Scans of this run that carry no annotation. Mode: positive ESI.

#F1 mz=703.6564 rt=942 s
262.9843 0.27
263.9186 0.14
418.9884 1.00
421.0285 0.12
525.1301 0.08
569.2925 0.68
570.1284 0.16
619.9154 0.10
620.2037 0.14
621.3879 0.50

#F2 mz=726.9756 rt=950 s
276.9645 0.04
543.1915 0.04
561.2947 0.13
681.3902 1.00
682.3194 0.47
682.4517 0.11
683.2668 0.06

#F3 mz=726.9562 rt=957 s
392.8656 0.18
548.1865 0.10
599.3029 0.16
681.4218 1.00
682.1254 0.28
682.4579 0.38
682.9608 0.23
683.2311 0.27
705.1249 0.16
725.4446 0.13

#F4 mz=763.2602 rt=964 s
312.3344 0.15
480.1881 0.28
482.0822 0.19
500.1559 0.13
615.2092 0.12
681.1999 0.29
682.3901 1.00
719.3834 0.32
743.4067 0.20
761.3911 0.14

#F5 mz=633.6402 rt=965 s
283.0463 1.00
283.9254 0.31
372.0844 0.23
393.0067 0.36
407.9740 0.56
409.1242 0.69
549.1989 0.97
587.3282 0.63
615.3017 0.54
616.3154 0.48

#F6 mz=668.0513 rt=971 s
586.3333 1.00
587.3148 0.63
588.3293 0.17

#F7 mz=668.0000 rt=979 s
357.2105 0.06
428.1184 0.05
429.1479 0.05
586.4725 0.20
586.9030 0.07
587.3173 1.00
588.3708 0.21
589.4135 0.14
621.4566 0.05
649.3062 0.06

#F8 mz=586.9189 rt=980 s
259.9904 0.05
334.8097 0.04
362.1783 0.09
474.1877 0.95
475.1905 0.27
530.2864 1.00
531.1694 0.61
531.5303 0.18

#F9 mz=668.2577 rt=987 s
227.9905 0.43
283.0529 0.15
438.9904 0.15
469.2093 0.41
561.2723 0.23
586.2733 0.23
587.4338 1.00
621.2716 0.35
623.4909 0.20
631.3629 0.30

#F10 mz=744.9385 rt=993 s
432.8967 0.11
463.3033 0.14
475.2095 0.09
629.3344 0.15
663.2705 0.19
664.3223 1.00
665.2110 0.10
666.8033 0.09
700.3026 0.07
728.3926 0.08

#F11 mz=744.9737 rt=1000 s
223.9281 0.08
631.2725 0.13
661.2451 0.19
663.3663 0.10
664.4178 1.00
665.1466 0.42
666.3965 0.19
676.6154 0.10
677.4595 0.16
743.4559 0.13

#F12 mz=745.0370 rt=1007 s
461.2067 0.23
496.0218 0.31
594.6155 0.36
603.5211 0.23
663.2564 0.33
664.0651 0.31
664.3271 1.00
665.5433 0.47
678.7095 0.26
725.5533 0.52

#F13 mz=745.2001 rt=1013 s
489.0318 0.43
582.3030 0.37
602.4525 0.30
604.4800 0.30
607.2225 0.46
663.3323 0.42
664.3983 1.00
664.6477 0.48
727.4432 0.64
743.2953 0.33

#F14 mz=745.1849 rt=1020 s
603.3005 0.60
603.5118 0.79
604.5522 0.63
605.6010 0.58
697.6156 1.00
699.0538 0.57
725.3055 0.68
727.3295 0.59
729.5222 0.86
743.2128 0.59

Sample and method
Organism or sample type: Fungi
Mass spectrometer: amaZon X
Preparation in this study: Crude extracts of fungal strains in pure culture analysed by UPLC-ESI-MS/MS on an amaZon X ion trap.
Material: crude extract of pure fungal culture
Setting: root endosphere isolate
Method: UPLC-ESI-MS/MS, amaZon X
Title: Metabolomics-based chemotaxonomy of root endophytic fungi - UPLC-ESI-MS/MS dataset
